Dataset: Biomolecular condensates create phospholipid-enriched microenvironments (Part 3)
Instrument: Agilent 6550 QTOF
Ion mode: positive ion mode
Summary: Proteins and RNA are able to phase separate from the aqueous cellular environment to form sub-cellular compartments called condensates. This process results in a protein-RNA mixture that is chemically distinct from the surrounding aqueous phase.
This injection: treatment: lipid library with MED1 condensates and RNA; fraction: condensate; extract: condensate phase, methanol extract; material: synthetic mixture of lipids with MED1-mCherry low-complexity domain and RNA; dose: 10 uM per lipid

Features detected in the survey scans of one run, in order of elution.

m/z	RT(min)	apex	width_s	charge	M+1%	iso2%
254.175	9.98	1.3e4	5	-	-	-
228.232	9.99	1.5e4	5	-	-	-
365.167	10.01	3.0e4	30	-	-	-
124.084	10.01	2.1e4	7	-	-	-
118.086	10.01	1.9e4	6	-	-	-
201.087	10.01	1.9e4	7	-	-	-
331.100	10.01	1.7e4	6	-	-	-
310.120	10.01	1.7e4	5	-	-	-
219.140	10.01	1.5e4	7	-	-	-
368.254	10.01	1.4e4	5	-	-	-
214.180	10.03	2.3e4	6	-	-	-
810.424	10.03	1.7e4	14	-	-	-
383.254	10.03	1.6e4	5	-	-	-
138.091	10.03	1.3e4	5	-	-	-
262.180	10.04	3.0e4	8	-	-	-
335.233	10.04	2.8e4	7	-	-	-
274.274	10.06	2.5e4	5	-	-	-
457.249	10.08	1.7e4	6	-	-	-
242.284	10.11	1.9e4	6	-	-	-
1487.004	10.16	3.6e4	9	1	83	-
275.176	10.43	3.7e4	13	-	-	-
510.320	10.44	3.1e4	18	-	-	-
369.384	10.44	2.1e4	6	-	-	-
229.155	10.44	1.7e4	4	-	-	-
60.043	10.44	1.6e4	6	-	-	-
365.167	10.46	3.5e4	8	-	-	-
185.164	10.46	3.2e4	8	-	-	-
249.108	10.46	2.5e4	6	-	-	-
222.148	10.46	2.3e4	6	-	-	-
368.254	10.46	1.9e4	4	-	-	-
187.071	10.46	1.9e4	6	-	-	-
280.208	10.46	1.8e4	10	-	-	-
174.077	10.47	2.5e4	11	-	-	-
383.254	10.47	2.5e4	5	-	-	-
385.091	10.47	2.4e4	6	-	-	-
622.445	10.49	3.4e4	16	-	-	-
222.114	10.49	3.0e4	6	-	-	-
143.081	10.49	2.8e4	13	-	-	-
310.202	10.49	2.8e4	14	-	-	-
371.075	10.49	2.7e4	12	-	-	-
233.113	10.49	2.2e4	11	-	-	-
221.118	10.51	3.8e4	19	-	-	-
223.206	10.51	2.6e4	17	-	-	-
251.237	10.52	3.1e4	16	-	-	-
171.148	10.52	2.8e4	6	-	-	-
125.107	10.56	2.6e4	12	-	-	-
268.238	10.57	2.8e4	8	-	-	-
953.173	10.62	3.5e4	8	-	-	-
383.255	10.64	2.8e4	5	-	-	-
937.208	10.66	3.4e4	4	-	-	-
917.231	10.67	2.2e4	7	-	-	-
371.075	10.79	3.0e4	8	-	-	-
624.138	10.95	2.9e4	5	-	-	-
201.087	11.02	1.9e4	159	-	-	-
279.207	11.14	1.9e4	18	-	-	-
176.139	11.17	2.5e4	33	-	-	-
570.360	11.19	2.0e4	15	2	58	-
202.084	11.22	1.3e4	4	-	-	-
279.161	11.23	1.1e4	9	-	-	-
178.106	11.25	1.8e4	7	-	-	-
131.081	11.27	1.1e4	11	-	-	-
301.285	11.30	2.2e4	10	-	-	-
462.192	11.30	1.8e4	7	-	-	-
191.103	11.35	3.7e4	10	-	-	-
592.373	11.42	2.8e4	16	2	56	-
371.254	11.43	1.4e4	40	-	-	-
576.351	11.47	1.2e4	9	-	-	-
156.077	11.48	2.5e4	10	-	-	-
473.265	11.48	1.8e4	153	-	-	-
614.387	11.60	2.6e4	17	2	61	-
353.156	11.62	9.5e3	8	-	-	-
215.150	11.71	1.9e4	14	-	-	-
184.073	11.77	2.1e4	9	-	-	-
278.193	11.80	2.4e4	68	-	-	-
636.399	11.86	2.4e4	16	2	63	-
201.135	11.88	1.2e4	9	-	-	-
367.094	11.93	3.4e4	137	-	-	-
371.253	12.03	1.6e4	113	-	-	-
658.412	12.05	2.1e4	18	2	61	-
379.183	12.05	1.5e4	93	-	-	-
247.140	12.05	1.0e4	10	-	-	-
102.055	12.06	2.6e4	11	-	-	-
159.077	12.06	2.1e4	15	-	-	-
235.139	12.06	1.1e4	6	-	-	-
176.139	12.06	9.4e3	7	-	-	-
131.082	12.08	2.7e4	25	-	-	-
247.167	12.10	1.9e4	38	-	-	-
412.281	12.11	2.3e4	151	-	-	-
186.088	12.18	2.4e4	18	-	-	-
343.111	12.18	1.9e4	162	-	-	-
241.216	12.18	8.8e3	28	-	-	-
201.135	12.20	1.5e4	11	-	-	-
367.223	12.23	8.3e3	11	-	-	-
282.229	12.24	2.1e4	12	-	-	-
680.928	12.24	1.1e4	9	-	-	-
183.149	12.26	1.7e4	12	-	-	-
336.236	12.26	1.1e4	111	-	-	-
680.426	12.31	1.6e4	17	-	-	-
353.235	12.36	1.2e4	133	-	-	-
334.222	12.38	2.2e4	10	-	-	-
